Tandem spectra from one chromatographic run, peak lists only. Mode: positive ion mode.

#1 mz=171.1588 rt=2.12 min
110.9728 = 108, 130.9670 = 369, 131.1014 = 405, 131.9286 = 396, 150.9692 = 288, 154.9851 = 225, 156.0644 = 315, 169.0483 = 999

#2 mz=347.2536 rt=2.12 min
89.8592 = 239, 123.0420 = 291, 125.0623 = 358, 139.0385 = 320, 143.0838 = 291, 153.0536 = 842, 185.0802 = 999, 186.0846 = 671
190.9815 = 89, 193.0492 = 395, 199.8418 = 171, 207.0953 = 186, 214.1140 = 246, 218.0094 = 291, 234.1214 = 358, 283.0883 = 320
302.0165 = 373, 311.1679 = 67, 326.9203 = 268, 327.0822 = 328, 327.1937 = 261, 328.2779 = 432, 331.0739 = 157, 337.6660 = 358

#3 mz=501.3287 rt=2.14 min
127.8865 = 589, 134.0565 = 606, 159.0888 = 856, 239.0851 = 500, 254.0034 = 713, 258.8875 = 642, 266.2767 = 410, 303.1204 = 374
320.9759 = 696, 340.2262 = 642, 370.9570 = 571, 383.0129 = 410, 391.9420 = 999, 397.3806 = 393, 432.7669 = 767, 446.9073 = 410
456.9990 = 357, 458.0715 = 589, 484.1650 = 660

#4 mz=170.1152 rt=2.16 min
77.0759 = 369, 80.0739 = 452, 88.9280 = 404, 111.0071 = 916, 112.0042 = 452, 112.0821 = 619, 115.8734 = 523, 124.9872 = 476
126.0304 = 488, 127.0375 = 523, 128.9868 = 666, 131.1105 = 726, 149.9442 = 595, 149.9662 = 583, 158.8755 = 488, 167.9748 = 999

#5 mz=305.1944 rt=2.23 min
87.1046 = 126, 110.0338 = 102, 112.9856 = 95, 119.0084 = 109, 121.0617 = 105, 122.0396 = 147, 132.0463 = 97, 135.9452 = 93
137.0602 = 999, 138.0620 = 76, 154.0627 = 78, 159.0011 = 90, 160.1321 = 105, 167.0687 = 97, 178.0227 = 143, 195.0781 = 71
204.9622 = 102, 219.0183 = 86, 227.0883 = 119, 238.0897 = 100, 262.0700 = 74, 263.9963 = 81, 267.0502 = 235, 268.0265 = 121
268.0739 = 81, 272.0971 = 155, 274.1191 = 145, 277.0818 = 150

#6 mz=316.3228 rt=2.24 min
102.0898 = 933, 114.9098 = 737, 131.0037 = 753, 140.8675 = 573, 148.9668 = 655, 159.1117 = 753, 167.0689 = 802, 178.0680 = 606
182.0605 = 688, 197.0882 = 704, 200.0025 = 606, 209.0779 = 950, 210.0840 = 639, 222.0321 = 671, 227.0930 = 671, 236.0620 = 573
248.0965 = 688, 261.1081 = 753, 263.0987 = 688, 272.0692 = 999, 274.0964 = 573, 281.0998 = 590, 283.1089 = 671, 290.1520 = 606
290.9659 = 851, 297.0278 = 802, 299.1106 = 639, 314.2046 = 786

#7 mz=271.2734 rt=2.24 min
123.1283 = 411, 171.1359 = 500, 177.0924 = 333, 181.9948 = 500, 182.0727 = 377, 182.0995 = 999, 195.0728 = 600, 195.1200 = 55
202.0080 = 388, 210.9818 = 477, 213.0502 = 289, 213.9631 = 466, 226.9566 = 511, 229.1710 = 311, 236.0100 = 333, 251.0731 = 600
253.1517 = 233, 269.0962 = 89, 269.1386 = 522, 269.3116 = 611

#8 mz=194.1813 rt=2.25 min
106.0778 = 754, 127.9588 = 193, 132.0007 = 929, 138.0668 = 526, 149.9689 = 841, 150.9671 = 666, 156.9807 = 631, 169.9796 = 911
174.9859 = 421, 176.0824 = 911, 176.9283 = 280, 179.0730 = 614, 188.9280 = 736, 192.1191 = 999

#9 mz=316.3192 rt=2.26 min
102.0895 = 398, 115.0399 = 327, 128.9826 = 235, 131.0265 = 202, 145.0493 = 235, 173.1301 = 405, 181.0486 = 248, 185.0783 = 215
186.0838 = 287, 194.0570 = 209, 197.0807 = 229, 203.0670 = 235, 204.8599 = 248, 210.0869 = 196, 221.0812 = 255, 224.0675 = 215
227.0882 = 300, 228.0940 = 346, 251.0825 = 313, 259.0098 = 235, 263.0987 = 261, 272.0974 = 294, 277.9571 = 261, 281.1011 = 999
284.9497 = 379, 294.2125 = 300, 299.0456 = 248, 302.1658 = 209

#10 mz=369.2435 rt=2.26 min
114.0222 = 500, 115.8737 = 566, 120.0788 = 366, 143.9301 = 383, 223.9901 = 532, 231.0694 = 449, 236.8942 = 483, 266.1474 = 516
275.7755 = 366, 296.9524 = 649, 304.0709 = 999, 308.8634 = 549, 326.1695 = 516, 352.8822 = 466, 356.0661 = 383

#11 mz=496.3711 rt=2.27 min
129.9265 = 278, 156.1119 = 389, 185.0772 = 999, 186.0865 = 285, 192.0832 = 420, 212.8180 = 254, 242.9806 = 278, 250.0684 = 238
262.0058 = 396, 263.0883 = 325, 264.0903 = 309, 279.1259 = 325, 281.0938 = 404, 299.1151 = 650, 311.1109 = 626, 317.0854 = 301
317.1314 = 373, 329.1261 = 285, 346.8832 = 357, 347.1264 = 373, 348.1405 = 254, 368.4102 = 357, 401.9675 = 278, 429.2239 = 420
468.1037 = 285, 470.5562 = 516, 471.1779 = 380, 473.1190 = 325

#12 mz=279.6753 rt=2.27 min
98.9737 = 423, 172.1655 = 403, 173.9793 = 413, 176.9574 = 365, 177.1003 = 346, 184.9971 = 288, 197.1624 = 403, 201.0026 = 365
216.9916 = 394, 217.0414 = 480, 219.0804 = 509, 220.0621 = 125, 223.0234 = 471, 223.0531 = 336, 223.0947 = 442, 231.0512 = 259
237.9027 = 384, 252.8985 = 490, 259.0642 = 999, 262.0219 = 250, 264.0903 = 394, 264.8215 = 279, 268.2679 = 115, 269.0734 = 423
269.1158 = 230, 277.0788 = 500

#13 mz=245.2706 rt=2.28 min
88.9808 = 500, 123.0908 = 386, 132.1003 = 999, 133.0099 = 420, 133.1071 = 522, 162.0942 = 500, 181.0861 = 341, 186.9234 = 420
188.0540 = 375, 197.1283 = 602, 199.1818 = 363, 200.9994 = 329, 201.1070 = 250, 202.1947 = 431, 209.1191 = 341, 211.1090 = 341
220.1389 = 465, 230.0543 = 454, 230.0936 = 329, 235.9856 = 431, 243.1333 = 420

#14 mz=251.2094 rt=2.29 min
96.0153 = 901, 128.9826 = 622, 134.0475 = 655, 134.8989 = 426, 145.9974 = 541, 147.0426 = 999, 156.8336 = 458, 183.1508 = 737
192.0722 = 704, 208.9523 = 377, 210.9790 = 475, 235.1489 = 590, 237.1301 = 524

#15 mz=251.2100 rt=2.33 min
120.9986 = 527, 121.0379 = 636, 161.0249 = 872, 170.9696 = 618, 181.0676 = 745, 189.0541 = 781, 195.0314 = 636, 205.0140 = 690
209.0791 = 690, 218.1129 = 909, 235.1401 = 999, 248.9563 = 581

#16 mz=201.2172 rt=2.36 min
107.0845 = 644, 113.9779 = 741, 124.8655 = 838, 128.9513 = 435, 130.9699 = 854, 132.1016 = 709, 153.0943 = 773, 155.0731 = 999
156.9636 = 419, 158.0048 = 532, 159.9615 = 677, 160.9620 = 500, 170.9776 = 419, 181.1535 = 596, 181.9872 = 532, 182.9628 = 467
199.0587 = 644, 199.0952 = 548

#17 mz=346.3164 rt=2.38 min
121.0403 = 488, 150.9407 = 250, 153.0550 = 454, 154.1449 = 272, 170.0580 = 500, 177.1168 = 636, 193.0612 = 386, 202.0737 = 386
207.0791 = 500, 211.0663 = 352, 214.1151 = 363, 219.0752 = 465, 229.1205 = 556, 233.0978 = 352, 246.1488 = 511, 250.9982 = 397
253.0132 = 511, 258.0413 = 488, 284.1854 = 352, 285.0480 = 250, 293.1237 = 477, 303.1185 = 443, 317.1289 = 511, 325.1221 = 340
326.1741 = 307, 327.2081 = 999, 340.1950 = 318, 343.1739 = 522

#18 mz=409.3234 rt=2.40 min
123.0271 = 848, 205.9383 = 867, 209.0477 = 302, 210.1077 = 603, 216.9629 = 829, 223.1369 = 697, 237.1123 = 980, 244.9888 = 565
252.0867 = 565, 265.0781 = 791, 273.2512 = 490, 278.1602 = 773, 291.1398 = 132, 356.9574 = 660, 368.2813 = 999, 390.9205 = 452
407.2712 = 735

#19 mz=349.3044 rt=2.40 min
149.0522 = 207, 154.0608 = 810, 163.0741 = 999, 187.1202 = 886, 188.0271 = 546, 188.8273 = 584, 217.1212 = 320, 239.1478 = 810
248.9095 = 791, 266.9797 = 867, 273.8633 = 264, 309.0985 = 697, 311.1306 = 697

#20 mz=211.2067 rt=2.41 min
113.0706 = 416, 128.1302 = 166, 170.9776 = 999, 184.0840 = 177, 195.1269 = 510, 198.1307 = 572

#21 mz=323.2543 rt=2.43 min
160.1377 = 684, 192.9809 = 999, 220.0154 = 870, 230.0700 = 666, 242.2251 = 351, 256.9238 = 351, 259.0360 = 833, 265.1137 = 611
267.2723 = 759, 270.1129 = 444, 277.1093 = 888, 280.2546 = 481, 283.2636 = 870, 285.2799 = 888, 285.9319 = 259, 293.8823 = 611
301.0298 = 444, 306.0037 = 666, 321.1414 = 759

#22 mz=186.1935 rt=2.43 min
97.8903 = 320, 123.9823 = 245, 139.9790 = 251, 142.1577 = 272, 145.1049 = 999, 158.0998 = 190, 159.9690 = 272, 161.9100 = 251
163.1133 = 224, 165.9807 = 306, 167.1384 = 333, 169.1096 = 333

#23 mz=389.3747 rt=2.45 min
119.0892 = 398, 123.9070 = 330, 130.0902 = 323, 131.0746 = 338, 148.0991 = 346, 157.0908 = 390, 161.0933 = 308, 166.0935 = 360
167.0333 = 323, 167.0693 = 293, 191.1528 = 436, 196.1501 = 406, 207.8040 = 406, 243.0371 = 285, 251.0926 = 338, 255.1410 = 383
260.0874 = 285, 266.1676 = 300, 274.1893 = 323, 279.0868 = 398, 300.0330 = 360, 315.3102 = 323, 325.1363 = 428, 346.1804 = 300
367.0453 = 338, 371.2319 = 999, 372.2091 = 300, 372.2363 = 330

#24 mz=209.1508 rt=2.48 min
115.9574 = 777, 137.0777 = 999, 147.0404 = 759, 174.1109 = 666, 177.0689 = 592, 189.9689 = 870, 193.1190 = 722, 207.1018 = 722

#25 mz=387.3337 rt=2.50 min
95.0839 = 180, 96.0867 = 211, 109.0658 = 216, 123.1175 = 288, 133.0889 = 324, 137.0986 = 258, 149.0982 = 196, 150.1032 = 304
159.1220 = 258, 161.1361 = 263, 207.1400 = 999, 208.1447 = 463, 225.1443 = 618, 226.1156 = 242, 227.0889 = 190, 239.0276 = 237
242.1444 = 211, 243.0555 = 232, 247.1264 = 227, 274.1825 = 232, 292.2234 = 278, 344.9633 = 185, 345.1665 = 185, 355.1100 = 314
358.2061 = 185, 371.2239 = 520, 371.2501 = 247, 385.2009 = 206

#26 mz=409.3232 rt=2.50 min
129.1048 = 614, 197.9541 = 701, 204.9314 = 614, 233.1339 = 263, 241.1424 = 578, 248.0907 = 824, 259.1543 = 999, 260.1450 = 614
262.1641 = 649, 268.0761 = 491, 269.0934 = 473, 271.0945 = 473, 287.3228 = 88, 317.1001 = 824, 338.0292 = 806, 340.2238 = 753
346.0579 = 789, 352.0797 = 701, 367.0983 = 438, 385.4479 = 789, 394.0300 = 473, 398.7477 = 614

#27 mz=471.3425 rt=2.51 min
181.0516 = 145, 185.0082 = 593, 209.0771 = 463, 237.0998 = 550, 241.9030 = 550, 247.0732 = 709, 253.9853 = 376, 261.1439 = 507
268.9629 = 391, 283.1663 = 767, 287.1205 = 550, 290.9799 = 232, 295.2104 = 622, 307.0414 = 550, 327.1193 = 246, 329.0220 = 651
346.0205 = 709, 350.0778 = 999, 367.0907 = 478, 384.1912 = 622, 385.2058 = 753, 395.8329 = 651, 399.2047 = 810, 409.1722 = 478
438.0576 = 420, 468.2638 = 376, 469.1379 = 405, 469.1647 = 521

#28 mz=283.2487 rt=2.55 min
94.9658 = 441, 121.1017 = 467, 125.0947 = 428, 130.0835 = 610, 132.0149 = 65, 142.0725 = 324, 149.0936 = 649, 166.9846 = 480
196.9564 = 545, 196.9871 = 441, 201.0372 = 584, 201.0767 = 454, 221.1178 = 480, 242.0737 = 428, 243.0464 = 415, 247.0706 = 688
251.0897 = 519, 251.1967 = 558, 260.0042 = 558, 262.0551 = 363, 263.0222 = 519, 264.8743 = 649, 265.0038 = 415, 265.1413 = 441
268.0863 = 830, 281.0982 = 389, 281.1374 = 999

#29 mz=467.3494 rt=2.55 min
95.0569 = 845, 132.0995 = 653, 141.0664 = 692, 195.1151 = 653, 211.0751 = 941, 225.1357 = 730, 243.7233 = 384, 249.7359 = 788
269.1004 = 941, 283.8300 = 999, 284.0882 = 595, 290.0954 = 538, 338.1981 = 980, 340.1474 = 845, 350.1864 = 442, 356.2476 = 788
369.1756 = 307, 371.1278 = 346, 376.4591 = 730, 378.9415 = 423, 407.0789 = 672, 421.1436 = 845, 434.8122 = 692, 435.6839 = 653
465.1270 = 519

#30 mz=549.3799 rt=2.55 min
130.0404 = 790, 176.0170 = 581, 197.1072 = 522, 247.0612 = 537, 250.0504 = 403, 269.1331 = 701, 290.1699 = 686, 292.0301 = 626
297.1523 = 850, 312.0546 = 418, 339.0768 = 567, 339.8356 = 477, 352.9806 = 671, 376.7950 = 477, 395.0305 = 552, 431.0286 = 418
431.1815 = 447, 442.5086 = 805, 460.4788 = 641, 467.1877 = 641, 502.2341 = 641, 514.9135 = 581, 526.9985 = 999, 527.2666 = 596
531.2258 = 552, 532.7860 = 537, 546.2050 = 492, 547.2338 = 477

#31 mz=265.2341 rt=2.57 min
103.0610 = 697, 109.0618 = 349, 111.9690 = 888, 128.1708 = 745, 129.0756 = 777, 133.0501 = 650, 141.9942 = 697, 147.0864 = 967
150.0961 = 761, 152.0450 = 444, 155.1023 = 507, 161.0580 = 618, 169.0165 = 761, 173.1018 = 587, 175.0680 = 729, 175.1075 = 872
177.0055 = 745, 192.9754 = 587, 194.0437 = 793, 211.0923 = 365, 222.1306 = 697, 228.0166 = 396, 243.0372 = 999, 243.1054 = 571
247.1298 = 697, 248.1379 = 555, 249.1042 = 697, 263.1930 = 507

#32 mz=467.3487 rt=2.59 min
104.0856 = 722, 134.0410 = 869, 152.0475 = 777, 163.0157 = 592, 166.0884 = 574, 167.0848 = 962, 184.9002 = 629, 192.9976 = 555
202.8607 = 666, 209.0737 = 833, 248.7244 = 666, 257.7920 = 444, 268.1579 = 759, 280.1215 = 888, 281.1480 = 999, 291.0957 = 888
305.6732 = 574, 313.0674 = 684, 319.0236 = 703, 353.1075 = 796, 357.1981 = 907, 363.2170 = 463, 374.0693 = 851, 395.1845 = 666
425.1665 = 888, 435.7127 = 888, 462.1109 = 907, 465.1911 = 759

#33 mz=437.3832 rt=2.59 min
102.0556 = 693, 110.0823 = 821, 123.0117 = 725, 140.0309 = 693, 145.1001 = 854, 153.0520 = 725, 162.0974 = 709, 175.0811 = 934
182.0947 = 773, 198.9858 = 676, 203.0676 = 628, 203.9901 = 870, 226.1248 = 709, 241.0840 = 854, 253.0860 = 821, 254.9886 = 902
267.0870 = 693, 285.0782 = 950, 292.0878 = 757, 295.1048 = 999, 303.0942 = 693, 305.0926 = 628, 313.9798 = 628, 362.1637 = 660
382.6996 = 660, 408.7101 = 757, 430.4745 = 838, 435.2145 = 725

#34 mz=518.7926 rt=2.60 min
110.0677 = 745, 129.1028 = 863, 172.0642 = 609, 174.1216 = 778, 199.0251 = 728, 217.0773 = 762, 225.1565 = 829, 235.0184 = 643
246.0925 = 880, 255.1316 = 778, 292.0912 = 609, 292.1660 = 660, 305.9968 = 677, 326.9902 = 762, 345.1041 = 626, 349.0442 = 999
353.0551 = 796, 365.1382 = 847, 409.0923 = 626, 442.1861 = 728, 449.3819 = 728, 472.1904 = 745, 475.1175 = 999, 475.1739 = 778
501.1598 = 694, 513.1270 = 643, 516.2188 = 745, 516.6166 = 694

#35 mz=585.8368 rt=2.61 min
187.1063 = 688, 199.0645 = 720, 241.0655 = 770, 245.1323 = 884, 309.1022 = 852, 311.1624 = 753, 313.1943 = 671, 351.1438 = 737
352.1624 = 786, 365.1916 = 688, 367.1161 = 802, 383.8448 = 737, 419.7402 = 901, 439.4752 = 999, 446.7246 = 688, 459.1476 = 704
474.8228 = 704, 476.2545 = 753, 480.7415 = 802, 481.7410 = 819, 502.0824 = 688, 522.2668 = 868, 544.0734 = 917, 545.9731 = 852
553.0107 = 901, 565.1003 = 884, 578.2693 = 966, 582.7833 = 753

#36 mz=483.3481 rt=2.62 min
91.0593 = 999, 119.0849 = 770, 123.0470 = 606, 151.0678 = 770, 209.0824 = 655, 225.0879 = 786, 233.0766 = 688, 237.1002 = 491
240.1304 = 885, 243.1055 = 540, 273.9227 = 540, 275.1391 = 704, 283.0964 = 737, 315.1235 = 573, 316.1270 = 557, 323.1521 = 524
329.0442 = 590, 329.0695 = 852, 373.1619 = 868, 390.0361 = 540, 394.9869 = 491, 444.2639 = 639, 448.1387 = 540, 455.1320 = 540
461.7690 = 671, 461.9571 = 770, 463.0825 = 655, 481.2739 = 508

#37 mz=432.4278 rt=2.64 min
102.0536 = 127, 115.0553 = 211, 122.8926 = 172, 139.0791 = 120, 146.9658 = 104, 147.0768 = 160, 176.1173 = 127, 231.1606 = 120
253.1367 = 117, 267.1746 = 140, 270.2962 = 124, 272.1179 = 117, 309.0428 = 185, 315.0844 = 218, 320.9384 = 140, 343.1002 = 169
348.0711 = 156, 351.9869 = 107, 372.7930 = 156, 377.1001 = 172, 380.1313 = 195, 384.6989 = 176, 405.1863 = 195, 411.2602 = 111
415.2508 = 999, 416.2136 = 143, 416.2614 = 290, 417.2631 = 130

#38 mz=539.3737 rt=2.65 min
79.0539 = 718, 173.9773 = 999, 189.0545 = 843, 209.0220 = 687, 223.0895 = 655, 239.0926 = 765, 250.0787 = 546, 258.2811 = 624
259.0587 = 640, 283.1433 = 531, 293.0407 = 578, 302.8935 = 734, 311.1519 = 484, 321.9194 = 796, 327.0804 = 531, 359.1449 = 531
373.9348 = 609, 382.9371 = 515, 433.4814 = 500, 455.1660 = 624, 458.3082 = 484, 490.5099 = 640, 498.0071 = 515, 498.4966 = 749
507.5225 = 655, 517.2275 = 531, 523.2721 = 531, 533.2361 = 718

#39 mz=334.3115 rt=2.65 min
100.9872 = 477, 125.0969 = 566, 151.0972 = 166, 156.0727 = 366, 160.1423 = 511, 161.1313 = 377, 162.1431 = 366, 175.0680 = 289
179.0683 = 411, 180.8752 = 311, 201.1528 = 266, 215.1265 = 366, 221.0290 = 366, 241.0964 = 455, 247.1600 = 422, 255.1285 = 544
260.0908 = 300, 268.0081 = 799, 270.1503 = 555, 273.1034 = 500, 277.1161 = 455, 288.1612 = 544, 291.1637 = 266, 295.0023 = 422
299.1482 = 511, 315.2151 = 522, 316.1901 = 999, 332.2205 = 411

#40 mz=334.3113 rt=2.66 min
120.0814 = 540, 121.9637 = 398, 129.9248 = 550, 160.1325 = 999, 169.1228 = 377, 172.8194 = 469, 175.0746 = 510, 184.1086 = 571
211.0231 = 347, 213.0482 = 459, 215.0333 = 408, 215.1281 = 479, 231.0431 = 673, 231.1338 = 520, 242.1480 = 387, 242.9102 = 316
247.1691 = 826, 248.8376 = 459, 253.0514 = 428, 253.1812 = 662, 270.1474 = 449, 275.0667 = 438, 281.0216 = 387, 286.1813 = 367
294.0908 = 449, 297.1863 = 469, 299.1917 = 581, 316.1890 = 459

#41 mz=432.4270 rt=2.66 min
124.0777 = 284, 129.1074 = 208, 133.0846 = 223, 160.9900 = 249, 173.0680 = 203, 211.0983 = 188, 212.0127 = 172, 221.1028 = 233
221.1386 = 183, 226.0951 = 330, 240.1491 = 218, 261.1059 = 223, 261.1353 = 198, 265.0946 = 243, 265.1594 = 259, 271.1835 = 193
300.1092 = 183, 309.1864 = 198, 319.0630 = 218, 333.3785 = 223, 339.1905 = 172, 351.9871 = 299, 372.2480 = 177, 415.2521 = 999
416.2666 = 193, 417.2008 = 259, 423.0732 = 233, 430.2732 = 177

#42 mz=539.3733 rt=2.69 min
83.0080 = 725, 120.0771 = 741, 142.0252 = 628, 161.0961 = 870, 163.0794 = 693, 185.0818 = 564, 207.1022 = 725, 223.1491 = 838
247.0707 = 500, 252.0650 = 773, 267.1687 = 725, 281.1484 = 500, 327.0374 = 758, 347.1552 = 628, 358.1995 = 435, 389.9697 = 628
411.4745 = 741, 415.7351 = 693, 432.9518 = 693, 449.2475 = 870, 462.3297 = 758, 465.0587 = 612, 467.7399 = 515, 470.9942 = 548
507.5005 = 951, 515.1712 = 644, 524.8804 = 548, 535.9875 = 999

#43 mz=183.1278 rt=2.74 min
97.0654 = 266, 97.9711 = 733, 111.0426 = 290, 127.0382 = 298, 128.9356 = 274, 137.0313 = 403, 139.0744 = 354, 140.9507 = 282
141.9585 = 725, 143.9951 = 354, 155.0330 = 387, 155.0717 = 330, 159.9717 = 999, 163.1211 = 370, 165.0977 = 145, 170.0575 = 322
180.9689 = 338, 181.0519 = 346

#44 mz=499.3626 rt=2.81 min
112.9313 = 412, 115.0875 = 458, 129.1008 = 266, 133.0862 = 321, 153.0233 = 999, 154.0686 = 422, 169.0764 = 266, 173.0839 = 293
225.1600 = 587, 237.0823 = 376, 242.0834 = 385, 246.1399 = 330, 297.0876 = 449, 308.1801 = 348, 351.1072 = 248, 357.1200 = 559
359.2399 = 339, 383.1404 = 321, 383.2572 = 257, 393.1827 = 431, 402.0773 = 449, 403.2031 = 523, 412.1976 = 257, 416.1738 = 312
459.1827 = 357, 468.7521 = 275, 479.1646 = 266, 497.1561 = 312

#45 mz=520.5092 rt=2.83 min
131.1183 = 166, 133.0849 = 619, 173.0630 = 142, 174.0669 = 139, 189.0908 = 163, 205.9074 = 156, 219.1017 = 400, 227.9420 = 159
237.1147 = 173, 239.0900 = 129, 247.0460 = 129, 255.0623 = 139, 265.1598 = 240, 267.1755 = 152, 301.0686 = 176, 342.0367 = 230
356.9847 = 152, 365.1391 = 152, 373.1127 = 152, 415.2693 = 139, 431.0088 = 135, 440.6615 = 190, 460.1852 = 193, 499.1010 = 146
503.3041 = 999, 504.1094 = 186, 504.3167 = 332, 518.2607 = 176

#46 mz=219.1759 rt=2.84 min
133.0986 = 440, 141.0738 = 915, 158.9921 = 728, 159.0448 = 661, 168.9239 = 711, 174.0721 = 830, 175.0737 = 779, 193.9999 = 677
194.9404 = 762, 199.0930 = 610, 203.1078 = 220, 215.9712 = 593, 217.1107 = 999

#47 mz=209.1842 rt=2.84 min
93.9874 = 631, 119.0960 = 999, 133.0963 = 982, 140.1207 = 806, 151.0217 = 876, 153.0874 = 876, 176.1230 = 649, 180.8997 = 894
186.9761 = 631, 191.1424 = 841, 193.0834 = 631, 193.9777 = 701, 207.0939 = 561

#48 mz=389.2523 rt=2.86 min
149.0282 = 969, 150.0501 = 999, 161.0558 = 671, 171.0951 = 462, 185.9274 = 551, 190.0244 = 581, 219.0962 = 402, 229.0065 = 432
235.1348 = 194, 247.1335 = 492, 250.1514 = 656, 251.0254 = 75, 255.1003 = 507, 258.9919 = 611, 268.9702 = 775, 271.2035 = 89
279.7925 = 298, 286.9900 = 492, 300.9684 = 224, 303.0810 = 343, 308.1590 = 298, 315.0814 = 522, 328.1864 = 507, 342.1175 = 134
352.2003 = 402, 355.1674 = 179, 372.1178 = 507, 387.1894 = 551

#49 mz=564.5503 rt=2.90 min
135.0473 = 985, 136.0526 = 652, 167.0644 = 680, 172.0931 = 735, 177.1169 = 694, 191.9737 = 624, 202.1474 = 680, 206.9963 = 569
213.1199 = 680, 285.0852 = 638, 309.1899 = 916, 336.0430 = 638, 347.0291 = 569, 363.4146 = 583, 391.0312 = 694, 393.1112 = 680
468.5448 = 680, 499.6561 = 888, 504.6137 = 569, 505.1099 = 749, 506.1344 = 597, 530.7493 = 624, 532.0151 = 749, 547.2294 = 583
547.3411 = 999, 548.3362 = 929, 549.3445 = 985, 562.1865 = 555

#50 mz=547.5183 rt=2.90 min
108.1207 = 225, 115.9592 = 311, 133.0869 = 232, 177.1108 = 992, 221.1416 = 324, 237.0881 = 324, 240.1275 = 284, 245.1387 = 205
249.1296 = 304, 267.1556 = 271, 283.1803 = 225, 309.1852 = 304, 322.6590 = 218, 323.1488 = 364, 325.1296 = 318, 327.2173 = 218
343.0747 = 238, 378.7054 = 404, 390.1151 = 265, 393.0126 = 245, 413.1914 = 265, 442.5381 = 298, 459.2802 = 245, 500.1588 = 324
509.1647 = 271, 526.5079 = 318, 529.2836 = 238, 545.2004 = 999

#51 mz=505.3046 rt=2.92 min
95.0628 = 550, 123.0443 = 550, 163.0718 = 538, 181.0484 = 572, 183.1031 = 651, 194.0939 = 550, 197.0404 = 561, 200.0681 = 685
209.1535 = 999, 263.0643 = 628, 265.1012 = 516, 307.0179 = 494, 307.1469 = 527, 309.1725 = 494, 313.0995 = 505, 313.3178 = 584
324.0615 = 527, 347.1960 = 561, 362.3649 = 550, 363.9839 = 651, 400.0966 = 538, 416.8800 = 617, 417.1034 = 494, 433.7248 = 752
440.1600 = 527, 457.1636 = 538, 473.2206 = 527, 503.1284 = 595

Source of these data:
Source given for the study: Homo sapiens
Instrument: maXis
Preparation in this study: Moist swabs (50% ethanol), extracted in ethanol-water (1:1); reverse-phase C18 LC, ESI positive, Bruker maXis Impact MS/MS.
Title: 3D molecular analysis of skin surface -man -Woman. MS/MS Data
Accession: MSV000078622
